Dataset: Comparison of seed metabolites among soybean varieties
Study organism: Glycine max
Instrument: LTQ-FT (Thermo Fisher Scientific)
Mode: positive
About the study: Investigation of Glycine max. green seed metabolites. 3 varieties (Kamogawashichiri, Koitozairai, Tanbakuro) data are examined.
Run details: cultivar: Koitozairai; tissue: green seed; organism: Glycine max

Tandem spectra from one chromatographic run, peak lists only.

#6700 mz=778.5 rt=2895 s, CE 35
|ProductMz|norm. int.|
|:-:|:-:|
|761.8|0.23|
|759.1|0.61|
|741.3|0.63|
|728.7|0.24|
|666.7|0.77|
|665.4|0.55|
|654.5|0.36|
|595.6|0.37|
|575.6|0.24|
|548.0|0.56|
|527.6|0.34|
|526.6|0.25|
|521.6|0.25|
|518.5|0.33|
|500.6|1.00|
|473.4|0.25|
|441.3|0.47|
|431.5|0.48|
|375.9|0.50|
|349.4|0.24|
|333.2|0.31|
|332.3|0.53|

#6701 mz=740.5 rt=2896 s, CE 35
|ProductMz|norm. int.|
|:-:|:-:|
|600.6|0.30|
|599.5|1.00|
|597.5|0.09|

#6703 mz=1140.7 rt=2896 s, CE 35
|ProductMz|norm. int.|
|:-:|:-:|
|1124.7|0.04|
|1123.7|0.08|
|1122.7|0.24|
|1121.7|0.39|
|1111.7|0.03|
|1084.8|0.06|
|1083.7|0.24|
|1082.7|0.61|
|1081.6|1.00|
|1053.6|0.04|
|1011.7|0.02|
|1010.7|0.05|

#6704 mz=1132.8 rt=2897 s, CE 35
|ProductMz|norm. int.|
|:-:|:-:|
|1102.6|0.03|
|1101.5|1.00|
|1043.5|0.06|
|665.4|0.03|

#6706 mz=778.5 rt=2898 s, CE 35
|ProductMz|norm. int.|
|:-:|:-:|
|760.4|0.46|
|744.6|0.62|
|735.5|0.47|
|728.6|0.66|
|692.3|0.77|
|691.5|0.57|
|666.5|0.71|
|665.6|1.00|
|664.5|0.62|
|649.2|0.46|
|575.4|0.63|
|571.3|0.89|
|549.1|0.48|
|518.3|0.85|
|504.1|0.51|
|501.3|0.76|
|441.2|0.49|
|380.2|0.47|
|376.2|0.61|
|371.0|0.65|
|355.2|0.42|
|308.0|0.42|

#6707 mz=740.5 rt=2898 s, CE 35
|ProductMz|norm. int.|
|:-:|:-:|
|600.5|0.34|
|599.5|1.00|
|597.5|0.08|

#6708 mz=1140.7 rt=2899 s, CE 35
|ProductMz|norm. int.|
|:-:|:-:|
|1124.7|0.02|
|1123.7|0.10|
|1122.6|0.21|
|1121.7|0.39|
|1111.7|0.03|
|1084.7|0.06|
|1083.7|0.20|
|1082.7|0.56|
|1081.6|1.00|
|1053.7|0.04|
|1011.7|0.03|
|1010.6|0.06|
|914.5|0.02|

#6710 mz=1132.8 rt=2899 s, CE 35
|ProductMz|norm. int.|
|:-:|:-:|
|1102.5|0.04|
|1101.4|1.00|
|1043.6|0.05|
|892.5|0.02|
|665.4|0.02|

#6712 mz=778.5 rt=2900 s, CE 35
|ProductMz|norm. int.|
|:-:|:-:|
|761.7|0.29|
|759.5|0.37|
|743.3|0.17|
|742.0|0.21|
|718.4|0.16|
|707.3|0.17|
|698.7|0.25|
|684.9|0.26|
|666.4|0.15|
|665.2|0.62|
|647.8|0.22|
|616.3|0.34|
|572.2|0.19|
|568.6|0.19|
|518.4|1.00|
|501.6|0.24|
|500.3|0.81|
|456.3|0.21|
|432.9|0.18|
|431.3|0.15|
|429.2|0.20|
|357.3|0.16|

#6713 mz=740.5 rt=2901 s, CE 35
|ProductMz|norm. int.|
|:-:|:-:|
|600.5|0.37|
|599.5|1.00|
|597.5|0.09|

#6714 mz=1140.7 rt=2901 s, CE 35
|ProductMz|norm. int.|
|:-:|:-:|
|1124.6|0.03|
|1123.7|0.09|
|1122.7|0.25|
|1121.7|0.41|
|1111.7|0.02|
|1084.8|0.06|
|1083.7|0.19|
|1082.7|0.54|
|1081.7|1.00|
|1053.8|0.04|
|1011.8|0.03|
|1010.5|0.03|

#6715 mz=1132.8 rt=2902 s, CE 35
|ProductMz|norm. int.|
|:-:|:-:|
|1101.5|1.00|
|1083.6|0.03|
|1043.5|0.02|
|665.4|0.04|

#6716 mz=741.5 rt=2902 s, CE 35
|ProductMz|norm. int.|
|:-:|:-:|
|723.3|0.02|
|629.6|0.03|
|601.6|0.06|
|600.5|0.39|
|599.4|1.00|
|597.5|0.06|

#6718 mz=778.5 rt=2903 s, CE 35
|ProductMz|norm. int.|
|:-:|:-:|
|760.7|0.13|
|759.7|0.18|
|758.6|0.12|
|743.4|0.34|
|735.3|0.29|
|720.6|0.26|
|720.0|0.18|
|666.4|0.22|
|665.6|0.25|
|605.4|0.13|
|602.4|0.12|
|595.7|0.15|
|575.5|0.38|
|535.3|0.18|
|518.2|0.32|
|509.7|0.17|
|501.6|0.47|
|500.4|1.00|
|379.1|0.26|
|359.5|0.38|
|320.6|0.13|
|283.5|0.12|

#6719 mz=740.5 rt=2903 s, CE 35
|ProductMz|norm. int.|
|:-:|:-:|
|629.3|0.02|
|600.5|0.34|
|599.5|1.00|
|597.6|0.05|

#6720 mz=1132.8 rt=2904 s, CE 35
|ProductMz|norm. int.|
|:-:|:-:|
|1102.5|0.04|
|1101.5|1.00|
|1083.7|0.02|
|1043.5|0.05|
|665.4|0.03|

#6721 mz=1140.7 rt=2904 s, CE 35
|ProductMz|norm. int.|
|:-:|:-:|
|1124.7|0.02|
|1123.7|0.09|
|1122.7|0.19|
|1121.7|0.32|
|1084.7|0.07|
|1083.7|0.20|
|1082.7|0.55|
|1081.7|1.00|
|1054.8|0.03|
|1053.6|0.02|
|1010.6|0.04|

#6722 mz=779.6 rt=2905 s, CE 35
|ProductMz|norm. int.|
|:-:|:-:|
|760.4|0.12|
|759.1|0.11|
|743.6|0.16|
|736.5|0.11|
|705.5|0.13|
|684.9|0.15|
|684.2|0.15|
|679.8|0.12|
|669.6|0.21|
|668.5|0.24|
|666.6|0.27|
|665.8|0.21|
|623.5|0.13|
|596.1|0.13|
|589.5|0.13|
|584.9|0.33|
|575.5|0.31|
|535.6|0.16|
|518.3|0.38|
|507.1|0.14|
|500.5|1.00|
|359.4|0.21|

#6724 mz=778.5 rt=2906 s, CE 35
|ProductMz|norm. int.|
|:-:|:-:|
|759.4|0.13|
|745.7|0.16|
|742.4|0.13|
|730.0|0.25|
|676.3|0.13|
|666.8|0.27|
|665.5|0.31|
|661.4|0.09|
|639.0|0.18|
|617.4|0.11|
|614.6|0.11|
|613.5|0.09|
|579.0|0.09|
|575.6|0.34|
|518.5|0.91|
|501.7|0.23|
|500.4|1.00|
|465.4|0.10|
|419.5|0.10|
|412.7|0.12|
|341.3|0.15|
|335.1|0.14|

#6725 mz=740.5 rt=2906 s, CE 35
|ProductMz|norm. int.|
|:-:|:-:|
|629.6|0.03|
|600.6|0.34|
|599.5|1.00|
|597.6|0.09|

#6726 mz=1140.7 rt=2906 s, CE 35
|ProductMz|norm. int.|
|:-:|:-:|
|1124.7|0.02|
|1123.7|0.08|
|1122.7|0.20|
|1121.7|0.40|
|1111.7|0.02|
|1084.7|0.06|
|1083.7|0.24|
|1082.6|0.60|
|1081.6|1.00|
|1053.7|0.04|
|1011.7|0.04|
|1010.6|0.05|

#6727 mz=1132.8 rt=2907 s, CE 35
|ProductMz|norm. int.|
|:-:|:-:|
|1102.5|0.03|
|1101.5|1.00|
|1043.4|0.02|
|665.3|0.02|

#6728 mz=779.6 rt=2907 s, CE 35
|ProductMz|norm. int.|
|:-:|:-:|
|762.5|0.15|
|761.6|0.50|
|760.5|0.60|
|759.3|0.21|
|747.4|0.16|
|744.4|0.20|
|742.5|0.42|
|741.3|0.25|
|722.6|0.27|
|677.2|0.15|
|667.6|0.61|
|666.9|0.49|
|665.5|0.81|
|660.4|0.33|
|646.9|0.19|
|630.6|0.24|
|599.4|0.28|
|595.5|0.25|
|590.9|0.57|
|518.3|0.40|
|500.5|1.00|
|467.0|0.35|

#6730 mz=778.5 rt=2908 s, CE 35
|ProductMz|norm. int.|
|:-:|:-:|
|760.3|0.45|
|759.7|0.76|
|747.6|0.36|
|741.6|0.91|
|729.4|0.40|
|728.0|0.59|
|724.5|0.46|
|711.7|0.32|
|665.5|1.00|
|635.6|0.39|
|608.2|0.69|
|605.6|0.48|
|518.5|0.31|
|508.1|0.34|
|506.6|0.39|
|501.1|0.75|
|500.2|0.70|
|390.3|0.54|
|380.0|0.31|
|376.1|0.78|
|347.4|0.42|
|337.4|0.44|

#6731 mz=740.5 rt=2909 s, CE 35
|ProductMz|norm. int.|
|:-:|:-:|
|600.5|0.33|
|599.5|1.00|
|597.6|0.08|

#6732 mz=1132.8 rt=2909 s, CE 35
|ProductMz|norm. int.|
|:-:|:-:|
|1102.6|0.03|
|1101.5|1.00|
|1043.6|0.04|

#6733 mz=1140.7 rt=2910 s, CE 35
|ProductMz|norm. int.|
|:-:|:-:|
|1123.7|0.09|
|1122.7|0.21|
|1121.7|0.36|
|1111.7|0.03|
|1084.8|0.05|
|1083.7|0.18|
|1082.7|0.53|
|1081.6|1.00|
|1054.7|0.02|
|1053.6|0.03|
|1011.7|0.03|
|1010.6|0.03|

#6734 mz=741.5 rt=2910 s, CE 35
|ProductMz|norm. int.|
|:-:|:-:|
|601.6|0.05|
|600.5|0.39|
|599.4|1.00|
|597.4|0.08|

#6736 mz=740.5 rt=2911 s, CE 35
|ProductMz|norm. int.|
|:-:|:-:|
|627.6|0.02|
|600.6|0.32|
|599.5|1.00|
|597.6|0.07|

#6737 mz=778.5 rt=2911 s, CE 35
|ProductMz|norm. int.|
|:-:|:-:|
|761.5|0.97|
|760.4|1.00|
|724.0|0.37|
|681.7|0.62|
|666.7|0.85|
|665.5|0.63|
|651.7|0.35|
|642.8|0.43|
|637.7|0.46|
|603.6|0.30|
|595.7|0.91|
|579.6|0.36|
|575.4|0.58|
|518.4|0.73|
|501.7|0.34|
|500.4|0.96|
|491.3|0.31|
|455.4|0.53|
|375.7|0.41|
|332.7|0.32|
|331.4|0.53|
|271.3|0.33|

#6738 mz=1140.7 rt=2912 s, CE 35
|ProductMz|norm. int.|
|:-:|:-:|
|1124.8|0.02|
|1123.7|0.09|
|1122.6|0.25|
|1121.7|0.44|
|1111.7|0.03|
|1084.8|0.05|
|1083.7|0.23|
|1082.7|0.61|
|1081.6|1.00|
|1053.7|0.04|
|1011.6|0.03|
|1010.6|0.06|

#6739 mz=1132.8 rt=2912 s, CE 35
|ProductMz|norm. int.|
|:-:|:-:|
|1102.5|0.04|
|1101.5|1.00|
|1083.8|0.02|
|1043.4|0.04|
|892.4|0.03|
|665.4|0.03|

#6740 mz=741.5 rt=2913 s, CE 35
|ProductMz|norm. int.|
|:-:|:-:|
|723.4|0.02|
|629.5|0.03|
|601.6|0.08|
|600.5|0.43|
|599.5|1.00|
|598.9|0.11|
|597.5|0.09|

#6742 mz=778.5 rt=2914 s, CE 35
|ProductMz|norm. int.|
|:-:|:-:|
|761.5|0.31|
|760.4|0.27|
|743.3|0.13|
|727.6|0.15|
|681.5|0.20|
|666.8|0.21|
|665.9|0.68|
|664.2|0.20|
|663.0|0.17|
|617.6|0.20|
|613.7|0.19|
|603.6|0.28|
|599.4|0.20|
|586.2|0.15|
|561.7|0.18|
|519.4|0.20|
|518.7|0.33|
|505.5|0.13|
|501.4|0.17|
|500.3|1.00|
|329.4|0.19|
|281.3|0.13|

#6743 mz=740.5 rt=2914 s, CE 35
|ProductMz|norm. int.|
|:-:|:-:|
|629.5|0.02|
|600.5|0.32|
|599.5|1.00|
|597.5|0.08|

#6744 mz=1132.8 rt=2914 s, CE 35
|ProductMz|norm. int.|
|:-:|:-:|
|1102.5|0.03|
|1101.5|1.00|
|1043.3|0.04|
|665.4|0.04|

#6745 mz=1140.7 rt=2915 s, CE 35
|ProductMz|norm. int.|
|:-:|:-:|
|1124.8|0.03|
|1123.7|0.09|
|1122.7|0.23|
|1121.7|0.39|
|1111.8|0.03|
|1084.8|0.07|
|1083.7|0.24|
|1082.6|0.62|
|1081.6|1.00|
|1054.6|0.02|
|1053.7|0.04|
|1011.7|0.04|
|1010.5|0.05|
|914.7|0.02|

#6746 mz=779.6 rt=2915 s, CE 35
|ProductMz|norm. int.|
|:-:|:-:|
|759.7|1.00|
|745.4|0.52|
|720.7|0.32|
|713.9|0.75|
|711.5|0.78|
|665.6|0.23|
|662.5|0.22|
|653.3|0.18|
|651.7|0.22|
|633.5|0.41|
|629.0|0.18|
|596.7|0.25|
|590.2|0.26|
|575.1|0.24|
|569.7|0.71|
|536.6|0.26|
|501.4|0.93|
|500.5|0.94|
|431.1|0.47|
|378.1|0.53|
|369.3|0.44|
|308.1|0.19|

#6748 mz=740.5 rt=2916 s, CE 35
|ProductMz|norm. int.|
|:-:|:-:|
|600.5|0.31|
|599.5|1.00|
|597.4|0.09|

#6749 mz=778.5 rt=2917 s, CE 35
|ProductMz|norm. int.|
|:-:|:-:|
|761.4|0.32|
|760.5|0.41|
|759.5|0.38|
|758.8|0.50|
|742.8|0.50|
|741.5|0.71|
|730.5|0.35|
|714.4|0.26|
|700.8|0.33|
|658.9|0.33|
|648.3|0.40|
|643.8|0.26|
|640.4|0.40|
|629.5|0.36|
|616.7|0.38|
|575.7|0.37|
|560.7|0.28|
|551.7|0.39|
|518.2|0.46|
|504.1|0.24|
|500.3|1.00|
|317.3|0.23|

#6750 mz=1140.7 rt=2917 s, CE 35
|ProductMz|norm. int.|
|:-:|:-:|
|1124.8|0.04|
|1123.7|0.10|
|1122.7|0.26|
|1121.7|0.41|
|1084.7|0.07|
|1083.7|0.24|
|1082.7|0.52|
|1081.7|1.00|
|1053.6|0.04|
|1011.7|0.03|
|1010.7|0.05|

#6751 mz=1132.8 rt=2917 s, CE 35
|ProductMz|norm. int.|
|:-:|:-:|
|1102.6|0.04|
|1101.6|1.00|
|1100.9|0.09|
|1043.3|0.06|

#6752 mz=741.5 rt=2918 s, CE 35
|ProductMz|norm. int.|
|:-:|:-:|
|723.1|0.03|
|629.3|0.03|
|601.5|0.06|
|600.5|0.36|
|599.5|1.00|
|597.6|0.06|

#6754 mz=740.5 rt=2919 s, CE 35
|ProductMz|norm. int.|
|:-:|:-:|
|600.5|0.30|
|599.5|1.00|
|597.5|0.11|

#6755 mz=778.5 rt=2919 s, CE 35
|ProductMz|norm. int.|
|:-:|:-:|
|761.2|0.40|
|743.9|0.34|
|742.5|0.36|
|726.4|0.28|
|719.9|0.35|
|711.4|0.45|
|665.3|0.35|
|648.4|0.62|
|637.6|0.46|
|619.4|0.37|
|599.6|0.32|
|595.8|0.83|
|575.5|0.49|
|570.6|0.52|
|518.4|1.00|
|517.3|0.36|
|509.3|0.30|
|507.5|0.36|
|500.5|0.78|
|332.3|0.29|
|307.7|0.67|
|225.2|0.37|

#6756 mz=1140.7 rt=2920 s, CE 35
|ProductMz|norm. int.|
|:-:|:-:|
|1124.7|0.02|
|1123.7|0.09|
|1122.6|0.21|
|1121.7|0.40|
|1112.6|0.02|
|1111.8|0.03|
|1084.6|0.08|
|1083.6|0.22|
|1082.6|0.54|
|1081.7|1.00|
|1054.7|0.02|
|1053.6|0.04|
|1011.5|0.03|
|1010.6|0.05|

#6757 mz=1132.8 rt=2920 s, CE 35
|ProductMz|norm. int.|
|:-:|:-:|
|1101.5|1.00|
|1043.5|0.04|
|665.5|0.03|

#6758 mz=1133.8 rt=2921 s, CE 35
|ProductMz|norm. int.|
|:-:|:-:|
|1102.5|0.47|
|1101.5|1.00|

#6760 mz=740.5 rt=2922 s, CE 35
|ProductMz|norm. int.|
|:-:|:-:|
|627.6|0.02|
|600.5|0.33|
|599.5|1.00|
|597.5|0.10|

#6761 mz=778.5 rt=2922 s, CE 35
|ProductMz|norm. int.|
|:-:|:-:|
|759.4|0.27|
|758.2|0.23|
|743.4|0.30|
|735.3|0.25|
|722.9|0.20|
|715.3|0.14|
|693.7|0.24|
|665.4|0.29|
|617.2|0.23|
|596.5|0.21|
|595.6|0.38|
|579.7|0.27|
|575.5|0.16|
|519.4|0.17|
|518.5|0.27|
|509.3|0.21|
|500.4|1.00|
|442.3|0.25|
|381.5|0.17|
|373.3|0.38|
|279.5|0.14|
|235.1|0.22|

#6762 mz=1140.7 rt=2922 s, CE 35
|ProductMz|norm. int.|
|:-:|:-:|
|1124.8|0.02|
|1123.7|0.10|
|1122.7|0.24|
|1121.7|0.41|
|1111.7|0.04|
|1084.7|0.07|
|1083.7|0.23|
|1082.7|0.60|
|1081.6|1.00|
|1054.7|0.02|
|1053.6|0.03|
|1011.7|0.02|
|1010.6|0.05|

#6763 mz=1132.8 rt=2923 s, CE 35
|ProductMz|norm. int.|
|:-:|:-:|
|1102.8|0.03|
|1101.5|1.00|
|1083.7|0.02|
|1043.4|0.05|
|665.2|0.03|

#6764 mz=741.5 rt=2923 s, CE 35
|ProductMz|norm. int.|
|:-:|:-:|
|723.0|0.02|
|629.6|0.02|
|601.6|0.07|
|600.5|0.38|
|599.5|1.00|
|597.5|0.08|

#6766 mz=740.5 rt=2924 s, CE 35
|ProductMz|norm. int.|
|:-:|:-:|
|600.6|0.33|
|599.5|1.00|
|597.6|0.09|

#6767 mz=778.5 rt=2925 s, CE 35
|ProductMz|norm. int.|
|:-:|:-:|
|761.7|0.26|
|760.5|1.00|
|727.5|0.21|
|701.6|0.19|
|677.3|0.32|
|666.7|0.38|
|665.9|0.23|
|664.4|0.38|
|646.4|0.32|
|617.3|0.26|
|615.8|0.23|
|599.6|0.44|
|576.7|0.23|
|555.6|0.37|
|518.7|0.63|
|501.4|0.32|
|500.4|0.58|
|491.6|0.26|
|437.1|0.24|
|407.4|0.18|
|333.3|0.24|
|313.5|0.24|

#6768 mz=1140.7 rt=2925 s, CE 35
|ProductMz|norm. int.|
|:-:|:-:|
|1124.7|0.02|
|1123.7|0.07|
|1122.7|0.19|
|1121.7|0.34|
|1111.7|0.03|
|1084.7|0.05|
|1083.6|0.20|
|1082.6|0.54|
|1081.7|1.00|
|1054.6|0.02|
|1053.7|0.03|
|1011.5|0.03|
|1010.5|0.05|

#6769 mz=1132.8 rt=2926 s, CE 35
|ProductMz|norm. int.|
|:-:|:-:|
|1102.6|0.04|
|1101.5|1.00|
|1043.5|0.05|

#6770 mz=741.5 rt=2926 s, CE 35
|ProductMz|norm. int.|
|:-:|:-:|
|723.3|0.03|
|629.4|0.03|
|601.5|0.07|
|600.5|0.34|
|599.5|1.00|
|597.4|0.08|

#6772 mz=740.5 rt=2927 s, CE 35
|ProductMz|norm. int.|
|:-:|:-:|
|600.6|0.30|
|599.5|1.00|
|597.6|0.09|

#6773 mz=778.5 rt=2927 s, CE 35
|ProductMz|norm. int.|
|:-:|:-:|
|760.9|0.27|
|759.1|0.31|
|746.8|0.31|
|743.4|0.27|
|705.4|0.43|
|692.2|0.33|
|667.5|0.20|
|666.7|0.43|
|665.3|0.41|
|636.9|0.19|
|625.5|0.24|
|605.5|0.32|
|575.7|0.24|
|553.7|0.45|
|518.3|0.41|
|500.4|0.91|
|386.3|0.21|
|378.1|0.24|
|376.0|1.00|
|373.3|0.23|
|357.0|0.35|
|351.4|0.24|
